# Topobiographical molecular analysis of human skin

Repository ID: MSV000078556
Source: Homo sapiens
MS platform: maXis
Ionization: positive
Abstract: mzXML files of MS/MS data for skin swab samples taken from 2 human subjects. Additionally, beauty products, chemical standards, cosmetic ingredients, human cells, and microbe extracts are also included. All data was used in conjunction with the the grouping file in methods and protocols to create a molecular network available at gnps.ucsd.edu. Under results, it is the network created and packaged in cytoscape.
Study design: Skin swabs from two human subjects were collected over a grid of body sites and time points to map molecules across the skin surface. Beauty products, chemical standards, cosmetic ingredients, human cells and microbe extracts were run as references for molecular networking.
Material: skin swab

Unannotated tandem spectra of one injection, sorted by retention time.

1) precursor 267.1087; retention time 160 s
91.054:3 115.053:6 116.061:4 127.053:4 128.061:8 129.067:5 132.054:4 141.067:10 144.055:4 145.062:2 155.057:2 157.063:3 159.080:4 171.042:2 171.074:3 187.074:7 189.049:2 189.086:3 204.072:3 219.098:5 221.117:3 231.099:5 249.110:100 250.112:19 265.137:3

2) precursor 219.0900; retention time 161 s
91.051:15 105.031:28 115.003:7 115.050:32 116.057:14 117.067:15 127.055:11 128.061:18 129.068:17 131.048:14 131.086:10 139.054:11 141.067:20 142.066:12 145.062:21 148.051:12 155.056:18 157.060:17 159.078:39 163.052:8 164.081:8 169.064:25 171.075:12 173.064:8 174.066:23 175.070:27 176.079:9 179.007:8 186.067:16 187.076:19 188.078:8 189.089:100 190.092:17 191.101:34 201.089:58 202.093:12

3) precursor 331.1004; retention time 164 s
92.044:6 105.033:20 105.103:8 115.054:6 120.053:7 129.055:7 149.058:100 150.061:26 181.052:7 197.010:8 198.030:6 203.075:8 209.060:7 213.101:6 220.088:7 237.088:24 237.126:8 239.096:7 240.068:9 242.050:7 253.082:7 273.026:6 273.105:14 275.156:9 277.117:17 283.091:8 288.060:7 295.125:9 299.082:7 311.204:6 313.054:6 313.163:7 321.079:6 326.094:7 329.155:6 329.217:13

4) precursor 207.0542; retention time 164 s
89.037:2 91.052:5 104.027:2 105.034:3 107.049:3 117.031:3 118.041:3 119.047:28 120.049:2 121.027:3 129.037:3 132.019:4 133.027:3 135.041:3 147.043:52 148.046:3 149.020:5 157.037:4 164.046:6 174.031:3 175.037:100 176.039:14 179.068:4 192.039:17 205.076:2

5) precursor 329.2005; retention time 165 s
94.039:11 95.083:11 104.901:9 105.032:26 115.090:12 116.068:14 137.095:10 143.079:10 149.058:100 152.063:18 155.105:26 158.090:17 167.049:10 175.114:31 186.014:11 205.018:10 207.062:10 211.080:10 216.118:14 222.119:12 223.124:11 227.077:11 237.040:12 238.058:13 257.115:11 269.186:10 270.164:19 287.045:10 294.180:23 295.184:10 299.044:15 301.120:13 311.206:25 317.049:25 327.131:14 327.210:20

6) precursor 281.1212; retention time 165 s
95.048:40 119.044:40 135.081:46 136.066:38 137.133:40 139.036:100 141.091:44 144.080:38 149.018:38 150.127:40 151.071:40 156.108:40 165.046:38 165.088:77 169.046:38 175.033:38 178.085:44 179.065:46 185.009:42 193.059:50 205.117:46 205.932:42 207.060:46 208.066:44 209.109:42 221.154:42 228.147:44 235.091:40 247.130:75 249.144:50 251.120:83 256.055:46 264.155:75 265.136:56 279.121:87 279.154:69

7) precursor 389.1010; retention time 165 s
98.980:24 107.048:18 107.077:28 109.100:24 116.962:18 131.046:19 137.054:18 141.084:21 143.093:22 151.030:18 153.087:17 165.081:20 167.095:19 175.020:17 176.113:18 190.051:23 191.141:24 192.038:100 193.042:20 207.072:23 207.143:24 222.119:22 225.142:20 231.067:17 254.092:20 256.061:18 280.145:23 286.201:29 324.229:18 335.105:20 336.169:19 337.099:18 358.106:16 360.152:19 369.119:18 387.115:19

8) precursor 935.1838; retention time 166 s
175.040:12 207.064:25 219.032:25 229.987:13 237.040:15 247.996:14 251.022:16 255.050:12 263.020:33 264.022:11 269.031:17 273.058:13 281.031:78 282.031:17 287.048:12 299.041:73 303.034:14 317.053:100 318.057:12 322.053:14 335.058:11 421.024:15 439.031:14 472.067:14 487.089:35 505.097:84 506.098:56 507.095:16 523.108:39 524.117:16 525.118:12 711.155:90 712.160:35 713.157:19 714.162:13 729.164:26

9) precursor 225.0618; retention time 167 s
91.052:2 119.047:7 121.025:5 135.042:3 147.042:12 149.022:4 175.037:33 176.040:4 179.066:2 192.039:10 207.063:100 208.066:13 209.154:2

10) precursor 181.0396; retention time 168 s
94.039:15 95.013:24 95.050:12 96.043:12 105.069:20 107.068:13 108.021:29 110.035:16 112.965:13 113.963:15 119.048:24 120.090:12 123.006:13 123.041:15 125.061:26 126.060:24 130.003:16 132.047:13 133.096:12 137.091:13 138.026:23 142.025:31 145.928:12 147.037:18 149.069:13 153.053:100 154.020:16 154.062:12 159.969:10 165.095:16 171.065:27 177.017:12 179.004:15 179.068:12 179.099:12

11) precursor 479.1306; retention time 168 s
95.046:4 96.018:5 122.037:9 123.042:4 125.058:6 129.064:5 131.046:4 137.059:7 138.029:4 139.039:4 140.041:5 145.043:4 151.039:8 153.053:12 171.067:5 181.048:100 191.102:5 199.057:9 207.138:4 231.065:15 238.039:5 245.076:8 251.125:8 255.063:4 272.083:5 279.132:4 283.084:6 283.149:12 297.145:10 313.040:5 325.090:6 337.105:5 343.100:7 344.048:5 371.143:4 461.142:5

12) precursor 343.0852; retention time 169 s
105.032:21 109.027:4 127.035:3 137.057:3 138.030:2 140.044:6 145.047:2 153.054:4 155.068:5 163.073:49 164.077:8 181.047:100 182.052:7 183.056:2 199.058:8 265.068:2 283.077:2 325.090:24 326.090:3 341.106:2 341.193:3

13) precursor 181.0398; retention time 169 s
95.007:20 95.044:21 96.014:25 97.965:40 108.017:29 109.017:22 110.034:100 119.046:26 123.005:43 123.079:26 125.058:23 133.098:21 137.093:43 138.025:28 138.985:20 142.021:39 144.068:27 147.037:20 153.052:86 154.060:25 163.077:20 164.107:22 165.118:21 166.038:25 171.063:26 179.070:20

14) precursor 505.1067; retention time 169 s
105.033:25 137.023:20 149.060:18 149.133:17 163.069:19 165.124:18 181.048:21 185.009:22 191.141:18 197.130:20 209.080:18 209.154:62 213.176:21 225.107:19 246.173:17 247.096:17 251.127:20 265.103:19 265.137:32 267.112:17 280.085:20 283.150:100 291.034:20 293.137:18 315.062:17 324.183:20 347.112:20 352.146:22 385.134:24 398.034:18 477.139:17 489.141:19 502.119:29 503.087:18 503.155:18 503.592:20

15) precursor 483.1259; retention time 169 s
97.026:7 109.026:7 110.031:8 137.019:7 137.059:9 140.047:10 151.037:7 153.050:15 173.077:7 175.039:7 181.047:100 183.051:8 199.057:19 217.049:7 231.062:12 232.062:9 236.998:8 237.080:7 249.073:7 264.083:8 265.089:7 268.039:7 283.150:11 297.041:8 313.079:10 325.095:12 335.160:9 343.097:9 370.136:8 405.134:8 410.131:8 436.753:8 443.170:8 453.100:7 481.241:10 481.278:9

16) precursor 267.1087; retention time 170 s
115.052:9 116.059:3 128.061:16 129.068:5 131.048:3 137.058:2 141.068:7 142.072:3 144.056:6 155.045:3 155.060:3 157.064:5 159.079:3 160.053:2 160.082:3 161.055:4 170.068:3 171.044:3 171.081:3 173.059:2 175.075:2 181.085:3 187.073:8 199.072:2 204.073:4 205.081:4 219.099:6 220.104:2 221.117:4 223.092:2 231.100:4 237.111:2 249.110:100 250.113:16 265.110:3 265.139:11

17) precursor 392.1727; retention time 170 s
107.071:4 123.084:3 131.044:4 137.096:3 152.065:4 153.070:3 160.060:18 161.059:6 165.068:3 172.061:26 173.067:6 182.089:4 183.137:4 186.075:5 187.080:4 188.051:9 189.063:7 190.064:5 191.070:4 195.119:3 196.073:4 201.054:4 217.119:4 219.113:4 225.119:4 232.120:4 234.065:4 237.071:3 242.133:3 249.066:4 251.040:4 260.148:100 261.150:10 265.092:4 311.091:4 361.119:4

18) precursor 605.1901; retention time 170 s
122.081:34 123.040:34 163.074:31 164.056:38 187.089:34 201.094:35 204.071:35 227.158:35 249.108:34 250.116:35 251.113:40 254.039:37 261.150:32 265.139:72 267.153:58 281.114:43 285.169:32 290.098:32 295.142:35 335.171:35 343.153:32 365.130:100 366.140:46 369.233:45 387.013:32 393.080:37 394.105:32 427.122:34 427.262:34 433.171:34 455.138:35 482.662:35 498.839:45 521.188:34 539.922:34 561.514:43

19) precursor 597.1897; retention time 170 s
124.986:9 125.058:10 127.040:10 145.062:16 155.061:10 157.065:10 159.081:16 173.056:12 181.046:29 181.078:10 182.060:11 203.018:10 204.083:17 219.100:14 233.078:22 235.094:11 249.110:100 250.112:23 263.087:24 283.149:19 285.134:14 303.123:10 318.076:11 337.103:34 338.100:11 353.184:12 365.130:15 393.119:10 399.140:12 416.205:11 418.157:16 418.675:10 422.189:17 425.144:10 435.165:12 511.696:11

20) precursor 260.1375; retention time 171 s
106.037:65 119.034:56 125.094:100 127.076:60 137.098:49 145.101:51 160.061:91 161.054:40 162.098:47 163.079:74 165.091:53 171.099:40 173.061:44 186.071:42 188.052:60 189.049:65 189.111:47 191.144:44 199.061:51 199.128:49 201.111:65 207.135:58 221.054:47 225.150:51 227.122:72 245.140:44 247.143:51

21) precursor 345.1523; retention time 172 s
97.033:6 99.043:5 99.892:5 105.032:35 106.035:6 109.028:8 115.009:5 123.001:5 125.018:5 125.056:6 138.025:5 143.098:5 151.047:5 155.069:9 163.074:100 164.076:10 177.088:7 181.046:96 182.050:12 185.123:6 194.046:5 195.058:6 199.058:13 203.072:6 212.080:5 235.091:5 254.099:5 261.078:6 284.079:5 289.137:5 295.135:9 311.176:9 325.088:28 326.091:11 327.094:8 343.097:11

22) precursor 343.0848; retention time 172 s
99.041:13 105.032:80 106.035:6 108.022:8 123.005:7 132.059:8 140.043:8 143.103:7 145.048:6 147.023:8 155.070:7 163.073:100 164.077:28 169.023:6 181.047:84 185.117:7 199.060:10 223.133:10 225.113:6 236.050:7 237.154:7 241.107:6 253.070:6 254.111:6 259.134:7 267.155:6 268.039:6 279.098:6 283.144:6 313.114:6 325.089:15 326.100:10 327.084:9 341.119:8 341.149:6 341.192:10

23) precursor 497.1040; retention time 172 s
140.043:5 153.052:7 155.069:4 167.068:4 171.063:4 181.048:100 182.051:8 199.057:10 267.157:6 271.091:2 285.075:3 303.089:2 325.091:10 337.105:10 338.109:4 343.102:21 344.107:5 347.113:2 495.188:3

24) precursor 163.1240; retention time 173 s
89.059:5 100.992:5 101.093:29 103.050:5 105.031:32 106.035:4 107.068:100 108.072:10 119.079:5 119.109:4 121.094:4 131.047:7 145.117:9 146.015:4

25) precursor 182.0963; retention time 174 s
107.069:15 113.025:3 129.021:2 131.036:3 149.046:2 154.073:7 163.131:100 164.135:9 165.138:2 167.058:2

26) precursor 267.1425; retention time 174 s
107.005:33 107.081:29 115.052:27 116.065:27 129.055:34 135.108:26 139.071:30 145.103:36 147.078:27 149.057:30 153.060:29 158.071:27 160.982:29 171.110:40 174.067:27 179.108:33 182.102:100 182.995:32 184.096:99 185.112:38 187.070:27 189.093:32 189.127:30 191.067:29 197.094:40 205.113:29 217.054:29 231.173:29 233.068:33 235.058:27 247.081:29 249.114:71 251.119:30 265.015:32 265.083:27 265.139:40

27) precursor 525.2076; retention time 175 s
103.053:11 107.048:5 115.050:5 122.036:12 131.047:10 133.064:10 135.081:5 137.058:100 138.061:12 145.065:5 146.067:5 149.089:3 163.073:23 164.078:4 175.071:4 181.048:5 187.077:6 189.086:8 190.092:4 203.103:11 221.117:4 225.086:4 267.150:9 295.130:34 296.139:9 327.157:91 328.159:25 329.160:4 345.166:15 346.172:5 365.133:32 366.139:8 369.164:4 407.173:5 411.174:5 523.258:4

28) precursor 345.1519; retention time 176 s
103.052:2 105.031:12 122.038:2 133.061:3 137.058:16 163.073:29 164.078:9 181.047:3 185.113:100 186.117:8 191.031:3 203.098:2 299.091:3 325.090:2

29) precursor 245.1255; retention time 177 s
93.065:8 97.099:8 107.084:20 109.099:9 110.102:5 111.080:8 117.065:5 119.051:6 124.971:5 125.055:5 125.094:71 126.097:11 127.071:4 135.077:8 143.106:9 145.017:5 153.090:16 153.190:5 163.110:4 171.098:87 172.103:8 175.062:5 183.059:6 183.094:5 189.110:100 190.116:7 191.111:4 199.137:6 201.078:5 219.087:5 223.095:5 227.127:66 228.125:15 232.096:5 235.137:6 237.095:7

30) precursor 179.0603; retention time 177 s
89.057:4 101.095:5 103.052:5 105.031:10 105.068:5 107.048:11 107.069:33 108.052:5 108.070:5 110.041:5 111.042:6 115.054:9 118.039:13 119.048:13 125.035:5 125.960:5 131.000:5 133.062:12 136.078:5 137.061:6 139.072:5 141.067:6 143.055:7 145.121:5 146.035:7 147.042:100 151.042:5 154.073:5 155.971:5 160.986:6 161.057:50 162.059:10 163.110:6 163.131:68 164.994:5 177.096:10
